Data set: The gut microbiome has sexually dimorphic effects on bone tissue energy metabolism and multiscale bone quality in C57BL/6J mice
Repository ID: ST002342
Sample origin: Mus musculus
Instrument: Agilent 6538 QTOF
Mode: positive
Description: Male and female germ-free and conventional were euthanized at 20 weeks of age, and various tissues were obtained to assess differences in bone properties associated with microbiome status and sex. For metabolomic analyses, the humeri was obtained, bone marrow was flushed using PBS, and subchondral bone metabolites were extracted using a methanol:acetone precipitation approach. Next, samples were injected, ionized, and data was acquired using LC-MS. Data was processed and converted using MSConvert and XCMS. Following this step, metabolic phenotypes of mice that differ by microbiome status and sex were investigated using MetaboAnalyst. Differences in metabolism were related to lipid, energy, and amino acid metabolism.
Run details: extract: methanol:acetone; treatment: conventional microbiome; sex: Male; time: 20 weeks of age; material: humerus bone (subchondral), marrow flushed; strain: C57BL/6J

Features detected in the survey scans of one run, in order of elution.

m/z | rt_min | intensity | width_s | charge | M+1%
123.962 | 8.32 | 6.6e3 | 196 | - | -
120.964 | 8.32 | 5.9e3 | 80 | - | -
115.956 | 8.32 | 5.4e3 | 129 | - | -
160.947 | 8.32 | 1.7e3 | 10 | - | -
112.050 | 8.34 | 2.8e3 | 11 | - | -
104.954 | 8.34 | 2.0e3 | 27 | - | -
574.124 | 8.34 | 1.4e3 | 11 | - | -
100.928 | 8.36 | 3.4e3 | 131 | - | -
118.082 | 8.36 | 1.9e3 | 19 | - | -
116.970 | 8.36 | 1.9e3 | 45 | - | -
230.092 | 8.39 | 1.6e3 | 18 | - | -
115.975 | 8.41 | 6.8e3 | 144 | - | -
246.857 | 8.41 | 2.7e3 | 124 | - | -
136.069 | 8.41 | 2.3e3 | 34 | - | -
124.225 | 8.41 | 1.3e3 | 14 | - | -
526.298 | 8.43 | 6.9e3 | 5 | 3 | 73
160.982 | 8.43 | 3.7e3 | 116 | - | -
112.046 | 8.43 | 3.1e3 | 12 | - | -
132.099 | 8.43 | 2.2e3 | 33 | - | -
131.959 | 8.43 | 1.7e3 | 20 | - | -
125.960 | 8.45 | 1.9e3 | 26 | - | -
295.147 | 8.48 | 1.5e3 | 19 | - | -
1221.980 | 8.48 | 1.0e3 | 7 | - | -
139.100 | 8.52 | 3.1e3 | 11 | - | -
139.117 | 8.52 | 2.8e3 | 7 | - | -
117.957 | 8.52 | 1.7e3 | 20 | - | -
226.948 | 8.52 | 1.3e3 | 11 | - | -
124.295 | 8.52 | 1.1e3 | 10 | - | -
158.959 | 8.54 | 1.8e3 | 72 | - | -
178.889 | 8.54 | 1.7e3 | 15 | - | -
201.883 | 8.57 | 2.6e3 | 124 | - | -
123.007 | 8.57 | 2.3e3 | 219 | - | -
116.947 | 8.57 | 2.2e3 | 23 | - | -
245.095 | 8.57 | 1.9e3 | 22 | - | -
540.975 | 8.59 | 5.1e3 | 7 | 3 | 89
548.288 | 8.59 | 3.5e3 | 7 | - | -
802.443 | 8.59 | 2.4e3 | 5 | - | -
121.086 | 8.59 | 2.1e3 | 72 | - | -
159.965 | 8.59 | 1.7e3 | 14 | - | -
217.097 | 8.61 | 3.9e3 | 38 | - | -
198.121 | 8.61 | 2.4e3 | 37 | - | -
220.932 | 8.61 | 2.0e3 | 25 | - | -
178.103 | 8.61 | 1.7e3 | 12 | - | -
102.937 | 8.64 | 2.6e3 | 74 | - | -
295.188 | 8.64 | 1.5e3 | 23 | - | -
124.163 | 8.66 | 2.2e3 | 22 | - | -
175.915 | 8.66 | 1.7e3 | 11 | - | -
204.889 | 8.68 | 3.8e3 | 12 | - | -
126.089 | 8.68 | 1.5e3 | 18 | - | -
214.136 | 8.70 | 2.6e3 | 162 | - | -
110.974 | 8.70 | 2.2e3 | 10 | - | -
111.965 | 8.70 | 2.1e3 | 35 | - | -
108.957 | 8.73 | 6.6e3 | 170 | - | -
136.069 | 8.73 | 2.5e3 | 11 | - | -
244.072 | 8.75 | 2.3e3 | 16 | - | -
161.101 | 8.75 | 1.9e3 | 35 | - | -
555.650 | 8.77 | 5.5e3 | 7 | 3 | 83
124.225 | 8.77 | 1.1e3 | 14 | - | -
120.964 | 8.79 | 6.3e3 | 44 | - | -
562.624 | 8.79 | 1.8e3 | 5 | - | -
124.183 | 8.79 | 1.3e3 | 20 | - | -
305.148 | 8.82 | 2.6e3 | 10 | - | -
134.891 | 8.82 | 2.2e3 | 45 | - | -
139.121 | 8.82 | 2.2e3 | 10 | - | -
272.873 | 8.86 | 1.3e3 | 8 | - | -
254.860 | 8.89 | 1.4e3 | 11 | - | -
136.057 | 8.91 | 4.5e3 | 34 | - | -
213.886 | 8.91 | 2.1e3 | 26 | - | -
191.072 | 8.91 | 1.8e3 | 10 | - | -
570.322 | 8.93 | 5.0e3 | 8 | 3 | 81
152.055 | 8.93 | 2.2e3 | 35 | - | -
324.886 | 8.93 | 1.3e3 | 15 | - | -
124.175 | 8.95 | 1.4e3 | 41 | - | -
148.093 | 8.98 | 2.2e3 | 37 | - | -
116.947 | 8.98 | 2.0e3 | 26 | - | -
220.854 | 8.98 | 2.0e3 | 16 | - | -
124.268 | 8.98 | 1.2e3 | 11 | - | -
175.915 | 9.00 | 1.4e3 | 10 | - | -
226.948 | 9.02 | 2.0e3 | 34 | - | -
113.935 | 9.04 | 3.5e3 | 56 | - | -
139.100 | 9.04 | 2.4e3 | 15 | - | -
110.974 | 9.04 | 1.6e3 | 18 | - | -
139.121 | 9.07 | 2.2e3 | 11 | - | -
586.649 | 9.09 | 9.6e3 | 8 | 3 | 94
584.999 | 9.09 | 5.1e3 | 7 | 3 | 70
136.069 | 9.09 | 2.1e3 | 20 | - | -
130.998 | 9.09 | 1.3e3 | 19 | - | -
124.210 | 9.09 | 1.3e3 | 11 | - | -
124.198 | 9.09 | 1.1e3 | 10 | - | -
112.954 | 9.11 | 8.6e3 | 198 | - | -
125.960 | 9.11 | 1.9e3 | 14 | - | -
149.935 | 9.11 | 1.5e3 | 12 | - | -
272.873 | 9.13 | 1.4e3 | 10 | - | -
124.160 | 9.16 | 1.9e3 | 18 | - | -
126.089 | 9.16 | 1.8e3 | 18 | - | -
186.100 | 9.16 | 1.8e3 | 15 | - | -
217.103 | 9.18 | 3.3e3 | 29 | - | -
113.939 | 9.18 | 2.9e3 | 22 | - | -
152.901 | 9.18 | 1.9e3 | 48 | - | -
305.154 | 9.18 | 1.7e3 | 33 | - | -
174.874 | 9.18 | 1.6e3 | 16 | - | -
124.291 | 9.18 | 1.1e3 | 12 | - | -
213.881 | 9.20 | 1.6e3 | 7 | - | -
111.943 | 9.23 | 4.5e3 | 16 | - | -
128.960 | 9.23 | 3.4e3 | 25 | - | -
116.970 | 9.23 | 1.7e3 | 31 | - | -
184.070 | 9.25 | 7.4e3 | 8 | - | -
221.015 | 9.25 | 5.7e3 | 10 | - | -
111.510 | 9.25 | 4.8e3 | 7 | - | -
135.919 | 9.25 | 3.8e3 | 10 | - | -
599.676 | 9.25 | 3.7e3 | 7 | 3 | 98
124.998 | 9.25 | 3.4e3 | 8 | - | -
112.987 | 9.25 | 2.7e3 | 12 | - | -
281.092 | 9.25 | 2.3e3 | 8 | - | -
124.163 | 9.25 | 1.7e3 | 16 | - | -
130.155 | 9.25 | 1.5e3 | 34 | - | -
601.329 | 9.27 | 7.4e3 | 8 | 3 | 96
342.058 | 9.27 | 2.5e3 | 7 | - | -
166.056 | 9.27 | 2.2e3 | 8 | - | -
124.994 | 9.27 | 2.0e3 | 18 | - | -
159.965 | 9.27 | 1.5e3 | 15 | - | -
220.860 | 9.29 | 1.7e3 | 35 | - | -
112.046 | 9.29 | 1.6e3 | 10 | - | -
143.991 | 9.32 | 4.2e3 | 27 | - | -
129.098 | 9.32 | 1.4e3 | 18 | - | -
141.957 | 9.36 | 4.2e3 | 12 | - | -
115.960 | 9.36 | 3.6e3 | 11 | - | -
126.997 | 9.36 | 1.7e3 | 30 | - | -
215.119 | 9.36 | 1.5e3 | 14 | - | -
182.958 | 9.38 | 1.1e3 | 8 | - | -
616.001 | 9.41 | 5.5e3 | 7 | 3 | 109
194.932 | 9.41 | 1.6e3 | 14 | - | -
116.069 | 9.43 | 2.1e3 | 16 | - | -
148.093 | 9.43 | 1.8e3 | 31 | - | -
132.899 | 9.45 | 1.3e3 | 11 | - | -
124.214 | 9.48 | 1.1e3 | 22 | - | -
245.095 | 9.48 | 1.1e3 | 11 | - | -
139.121 | 9.50 | 2.6e3 | 11 | - | -
110.970 | 9.50 | 2.0e3 | 19 | - | -
178.884 | 9.50 | 1.3e3 | 22 | - | -
124.191 | 9.50 | 1.3e3 | 12 | - | -
161.106 | 9.52 | 1.7e3 | 8 | - | -
172.861 | 9.52 | 1.5e3 | 14 | - | -
111.940 | 9.54 | 4.7e3 | 22 | - | -
232.886 | 9.54 | 1.5e3 | 8 | - | -
630.675 | 9.57 | 4.5e3 | 7 | 3 | 79
175.118 | 9.57 | 1.8e3 | 60 | - | -
197.886 | 9.57 | 1.7e3 | 12 | - | -
629.025 | 9.59 | 2.3e3 | 8 | - | -
112.109 | 9.59 | 1.6e3 | 31 | - | -
147.108 | 9.59 | 1.4e3 | 15 | - | -
126.089 | 9.59 | 1.4e3 | 18 | - | -
289.119 | 9.59 | 1.3e3 | 10 | - | -
141.953 | 9.61 | 4.9e3 | 14 | - | -
305.154 | 9.61 | 2.5e3 | 45 | - | -
175.915 | 9.61 | 2.0e3 | 48 | - | -
213.881 | 9.61 | 1.8e3 | 23 | - | -
164.925 | 9.61 | 1.2e3 | 26 | - | -
121.964 | 9.61 | 1.0e3 | 11 | - | -
128.948 | 9.66 | 2.1e3 | 11 | - | -
285.271 | 9.66 | 1.5e3 | 11 | - | -
111.965 | 9.66 | 1.4e3 | 20 | - | -
200.852 | 9.68 | 2.1e3 | 74 | - | -
124.163 | 9.68 | 1.5e3 | 12 | - | -
645.354 | 9.70 | 3.2e3 | 8 | 3 | 95
288.918 | 9.70 | 1.9e3 | 129 | - | -
158.946 | 9.70 | 1.5e3 | 53 | - | -
139.100 | 9.73 | 2.5e3 | 12 | - | -
113.935 | 9.73 | 2.4e3 | 30 | - | -
490.013 | 9.73 | 2.2e3 | 5 | - | -
644.038 | 9.73 | 1.8e3 | 5 | - | -
126.957 | 9.75 | 4.5e3 | 7 | - | -
305.148 | 9.75 | 1.7e3 | 10 | - | -
186.105 | 9.75 | 1.4e3 | 8 | - | -
172.861 | 9.77 | 2.1e3 | 18 | - | -
262.918 | 9.77 | 1.5e3 | 16 | - | -
124.175 | 9.77 | 1.4e3 | 34 | - | -
1559.911 | 9.77 | 8.8e2 | 10 | - | -
120.907 | 9.79 | 1.7e3 | 19 | - | -
140.915 | 9.82 | 1.9e3 | 40 | - | -
1259.935 | 9.82 | 1.3e3 | 27 | - | -
110.956 | 9.84 | 2.0e3 | 26 | - | -
152.901 | 9.86 | 1.8e3 | 50 | - | -
124.160 | 9.86 | 1.7e3 | 54 | - | -
226.152 | 9.86 | 1.7e3 | 15 | - | -
660.362 | 9.88 | 2.5e3 | 8 | - | -
139.104 | 9.88 | 2.2e3 | 33 | - | -
185.095 | 9.88 | 1.5e3 | 25 | - | -
136.069 | 9.88 | 1.5e3 | 12 | - | -
217.103 | 9.91 | 3.7e3 | 26 | - | -
272.873 | 9.91 | 1.3e3 | 11 | - | -
111.965 | 9.91 | 1.3e3 | 18 | - | -
124.191 | 9.91 | 1.2e3 | 14 | - | -
217.097 | 9.93 | 4.1e3 | 12 | - | -
128.960 | 9.93 | 2.1e3 | 8 | - | -
114.088 | 9.93 | 1.1e3 | 11 | - | -
143.995 | 9.95 | 3.7e3 | 61 | - | -
112.109 | 9.97 | 1.1e3 | 7 | - | -
111.940 | 10.00 | 3.7e3 | 37 | - | -
254.866 | 10.00 | 8.5e2 | 11 | - | -
511.775 | 10.02 | 3.1e3 | 7 | - | -
241.877 | 10.02 | 2.1e3 | 123 | - | -
220.932 | 10.02 | 1.6e3 | 14 | - | -
124.256 | 10.02 | 9.6e2 | 20 | - | -
512.027 | 10.04 | 2.3e3 | 8 | - | -
675.037 | 10.04 | 2.0e3 | 7 | - | -
215.119 | 10.04 | 1.5e3 | 19 | - | -
1559.911 | 10.04 | 8.7e2 | 22 | - | -
124.152 | 10.07 | 4.0e3 | 151 | - | -
110.974 | 10.07 | 1.4e3 | 19 | - | -
131.959 | 10.07 | 1.2e3 | 14 | - | -
126.961 | 10.09 | 4.7e3 | 41 | - | -
130.998 | 10.09 | 1.9e3 | 45 | - | -
175.915 | 10.09 | 1.5e3 | 72 | - | -
132.099 | 10.09 | 1.5e3 | 11 | - | -
130.084 | 10.09 | 1.2e3 | 14 | - | -
104.954 | 10.09 | 1.1e3 | 35 | - | -
128.948 | 10.11 | 2.2e3 | 18 | - | -
116.069 | 10.11 | 1.6e3 | 41 | - | -
138.965 | 10.13 | 1.3e3 | 5 | - | -
236.851 | 10.13 | 1.3e3 | 12 | - | -
126.097 | 10.13 | 1.2e3 | 10 | - | -
120.907 | 10.13 | 1.2e3 | 15 | - | -
100.074 | 10.13 | 1.2e3 | 16 | - | -
128.960 | 10.16 | 2.1e3 | 5 | - | -
102.937 | 10.16 | 1.7e3 | 54 | - | -
166.128 | 10.18 | 2.3e3 | 19 | - | -
523.032 | 10.18 | 2.2e3 | 5 | - | -
148.105 | 10.18 | 2.0e3 | 15 | - | -
116.970 | 10.18 | 1.1e3 | 10 | - | -
158.959 | 10.20 | 1.7e3 | 72 | - | -
124.210 | 10.20 | 9.9e2 | 22 | - | -
136.927 | 10.22 | 9.5e3 | 405 | - | -
213.886 | 10.22 | 2.8e3 | 110 | - | -
295.188 | 10.22 | 1.5e3 | 16 | - | -
124.260 | 10.22 | 9.1e2 | 18 | - | -
124.245 | 10.22 | 8.5e2 | 12 | - | -
116.958 | 10.25 | 9.0e2 | 8 | - | -
220.875 | 10.27 | 1.6e3 | 53 | - | -
128.956 | 10.27 | 1.6e3 | 7 | - | -
285.276 | 10.27 | 1.6e3 | 14 | - | -
243.936 | 10.27 | 1.3e3 | 30 | - | -
132.099 | 10.29 | 1.5e3 | 11 | - | -
534.041 | 10.32 | 2.0e3 | 5 | - | -
102.053 | 10.34 | 2.2e3 | 82 | - | -
102.088 | 10.36 | 1.4e3 | 11 | - | -
230.092 | 10.36 | 1.3e3 | 33 | - | -
166.133 | 10.38 | 2.1e3 | 8 | - | -
226.152 | 10.38 | 2.0e3 | 42 | - | -
186.100 | 10.38 | 1.5e3 | 20 | - | -
285.271 | 10.38 | 1.4e3 | 8 | - | -
124.276 | 10.38 | 9.1e2 | 12 | - | -
214.915 | 10.41 | 5.6e3 | 148 | - | -
217.103 | 10.41 | 4.2e3 | 110 | - | -
1221.975 | 10.41 | 1.4e3 | 195 | - | -
194.932 | 10.41 | 1.3e3 | 10 | - | -
124.222 | 10.41 | 1.1e3 | 15 | - | -
204.889 | 10.43 | 2.1e3 | 16 | - | -
112.109 | 10.43 | 1.6e3 | 27 | - | -
301.134 | 10.43 | 1.2e3 | 8 | - | -
150.127 | 10.45 | 2.0e3 | 8 | - | -
156.074 | 10.45 | 1.6e3 | 29 | - | -
136.074 | 10.45 | 1.2e3 | 11 | - | -
220.854 | 10.45 | 1.1e3 | 23 | - | -
126.089 | 10.45 | 9.2e2 | 15 | - | -
204.884 | 10.47 | 2.3e3 | 40 | - | -
295.188 | 10.47 | 1.5e3 | 72 | - | -
220.932 | 10.50 | 1.5e3 | 33 | - | -
124.175 | 10.50 | 1.0e3 | 49 | - | -
1521.962 | 10.50 | 8.3e2 | 10 | - | -
124.214 | 10.50 | 7.9e2 | 14 | - | -
111.943 | 10.52 | 3.2e3 | 40 | - | -
113.939 | 10.52 | 2.3e3 | 7 | - | -
285.276 | 10.52 | 2.3e3 | 18 | - | -
161.977 | 10.54 | 1.5e3 | 8 | - | -
243.936 | 10.54 | 1.4e3 | 40 | - | -
132.899 | 10.54 | 1.2e3 | 41 | - | -
1559.910 | 10.54 | 1.2e3 | 11 | - | -
124.191 | 10.54 | 9.1e2 | 10 | - | -
126.997 | 10.57 | 1.9e3 | 135 | - | -
139.117 | 10.57 | 1.7e3 | 20 | - | -
120.968 | 10.59 | 4.4e3 | 30 | - | -
205.905 | 10.59 | 3.5e3 | 72 | - | -
140.915 | 10.59 | 1.7e3 | 64 | - | -
139.121 | 10.59 | 1.6e3 | 12 | - | -
164.925 | 10.59 | 1.4e3 | 29 | - | -
174.874 | 10.59 | 1.3e3 | 16 | - | -
132.063 | 10.59 | 1.3e3 | 8 | - | -
116.106 | 10.59 | 1.0e3 | 12 | - | -
114.088 | 10.61 | 1.3e3 | 22 | - | -
150.123 | 10.63 | 2.6e3 | 155 | - | -
134.891 | 10.63 | 1.6e3 | 20 | - | -
141.933 | 10.63 | 1.6e3 | 65 | - | -
198.125 | 10.63 | 1.1e3 | 12 | - | -
110.941 | 10.66 | 2.9e3 | 78 | - | -
166.128 | 10.66 | 2.0e3 | 15 | - | -
152.901 | 10.66 | 1.4e3 | 27 | - | -
241.125 | 10.66 | 1.1e3 | 11 | - | -
162.916 | 10.68 | 2.9e3 | 104 | - | -
158.946 | 10.68 | 1.6e3 | 12 | - | -
197.910 | 10.68 | 1.3e3 | 14 | - | -
162.939 | 10.68 | 1.2e3 | 10 | - | -
110.970 | 10.68 | 1.1e3 | 7 | - | -
148.093 | 10.68 | 1.0e3 | 15 | - | -
110.945 | 10.70 | 2.8e3 | 26 | - | -
305.154 | 10.70 | 1.7e3 | 41 | - | -
116.970 | 10.70 | 1.3e3 | 19 | - | -
111.940 | 10.72 | 2.8e3 | 46 | - | -
124.163 | 10.72 | 1.4e3 | 16 | - | -
289.119 | 10.72 | 1.1e3 | 15 | - | -
113.935 | 10.75 | 1.9e3 | 18 | - | -
197.891 | 10.77 | 1.2e3 | 10 | - | -
175.118 | 10.79 | 2.0e3 | 14 | - | -
226.158 | 10.79 | 1.7e3 | 11 | - | -
128.948 | 10.79 | 1.7e3 | 67 | - | -
102.937 | 10.79 | 1.5e3 | 8 | - | -
285.271 | 10.79 | 1.5e3 | 14 | - | -
136.069 | 10.79 | 1.3e3 | 15 | - | -
124.249 | 10.79 | 7.7e2 | 7 | - | -
288.918 | 10.84 | 2.0e3 | 37 | - | -
246.857 | 10.84 | 1.3e3 | 31 | - | -
353.263 | 10.84 | 1.2e3 | 19 | - | -
230.092 | 10.84 | 1.2e3 | 23 | - | -
193.991 | 10.84 | 8.7e2 | 16 | - | -
139.104 | 10.88 | 2.2e3 | 35 | - | -
577.813 | 10.88 | 1.9e3 | 5 | - | -
132.075 | 10.88 | 1.6e3 | 14 | - | -
157.891 | 10.88 | 1.5e3 | 14 | - | -
132.099 | 10.88 | 1.4e3 | 20 | - | -
226.152 | 10.91 | 1.1e3 | 14 | - | -
124.210 | 10.91 | 9.1e2 | 8 | - | -
130.155 | 10.93 | 1.8e3 | 41 | - | -
124.160 | 10.93 | 1.4e3 | 31 | - | -
161.977 | 10.93 | 1.3e3 | 30 | - | -
133.964 | 10.93 | 1.0e3 | 16 | - | -
120.964 | 10.95 | 4.0e3 | 65 | - | -
128.960 | 10.95 | 1.4e3 | 33 | - | -
116.970 | 10.95 | 9.8e2 | 8 | - | -
102.088 | 11.00 | 1.8e3 | 42 | - | -
174.874 | 11.00 | 1.2e3 | 27 | - | -
204.889 | 11.02 | 1.7e3 | 10 | - | -
112.109 | 11.02 | 1.4e3 | 10 | - | -
587.829 | 11.02 | 1.3e3 | 8 | - | -
102.127 | 11.04 | 2.9e3 | 38 | - | -
305.154 | 11.06 | 1.9e3 | 33 | - | -
305.148 | 11.09 | 2.0e3 | 12 | - | -
116.928 | 11.09 | 1.4e3 | 20 | - | -
170.069 | 11.11 | 6.0e3 | 12 | - | -
126.023 | 11.11 | 3.4e3 | 11 | - | -
230.092 | 11.11 | 1.4e3 | 15 | - | -
240.839 | 11.11 | 1.2e3 | 26 | - | -
112.976 | 11.11 | 1.0e3 | 16 | - | -
229.085 | 11.13 | 5.0e3 | 16 | - | -
127.028 | 11.13 | 2.1e3 | 12 | - | -
134.887 | 11.13 | 1.1e3 | 26 | - | -
301.134 | 11.13 | 1.1e3 | 10 | - | -
288.918 | 11.16 | 2.3e3 | 23 | - | -
220.875 | 11.16 | 1.1e3 | 8 | - | -
141.957 | 11.18 | 2.6e3 | 10 | - | -
126.124 | 11.18 | 1.3e3 | 27 | - | -
118.907 | 11.20 | 2.1e3 | 19 | - | -
158.972 | 11.20 | 1.4e3 | 72 | - | -
297.164 | 11.20 | 9.0e2 | 14 | - | -
164.925 | 11.22 | 1.5e3 | 42 | - | -
245.095 | 11.22 | 1.5e3 | 110 | - | -
214.838 | 11.22 | 1.2e3 | 16 | - | -
126.961 | 11.27 | 2.6e3 | 5 | - | -
126.089 | 11.27 | 1.5e3 | 35 | - | -
113.939 | 11.29 | 1.9e3 | 10 | - | -
172.861 | 11.29 | 1.3e3 | 20 | - | -
116.947 | 11.29 | 1.2e3 | 23 | - | -
141.933 | 11.31 | 1.4e3 | 29 | - | -
178.884 | 11.31 | 9.4e2 | 12 | - | -
220.880 | 11.31 | 8.5e2 | 10 | - | -
124.175 | 11.31 | 7.9e2 | 15 | - | -
248.893 | 11.34 | 2.6e3 | 34 | - | -
197.915 | 11.34 | 1.5e3 | 16 | - | -
156.074 | 11.36 | 1.1e3 | 14 | - | -
204.884 | 11.38 | 2.4e3 | 50 | - | -
139.117 | 11.38 | 1.4e3 | 30 | - | -
267.113 | 11.41 | 1.3e3 | 14 | - | -
197.910 | 11.41 | 1.3e3 | 41 | - | -
175.118 | 11.41 | 1.1e3 | 11 | - | -
198.125 | 11.43 | 9.0e2 | 7 | - | -
126.965 | 11.45 | 2.6e3 | 10 | - | -
124.160 | 11.45 | 1.1e3 | 7 | - | -
297.164 | 11.45 | 1.1e3 | 31 | - | -
215.119 | 11.47 | 1.4e3 | 67 | - | -
201.883 | 11.47 | 1.3e3 | 23 | - | -
156.887 | 11.50 | 8.6e3 | 271 | - | -
100.939 | 11.50 | 1.5e3 | 31 | - | -
220.875 | 11.50 | 1.2e3 | 20 | - | -
221.874 | 11.52 | 1.4e3 | 18 | - | -
132.075 | 11.54 | 1.6e3 | 52 | - | -
236.851 | 11.56 | 1.3e3 | 33 | - | -
246.857 | 11.56 | 1.3e3 | 18 | - | -
132.099 | 11.59 | 1.4e3 | 68 | - | -
240.839 | 11.59 | 1.3e3 | 12 | - | -
124.163 | 11.59 | 1.2e3 | 16 | - | -
158.959 | 11.61 | 1.4e3 | 53 | - | -
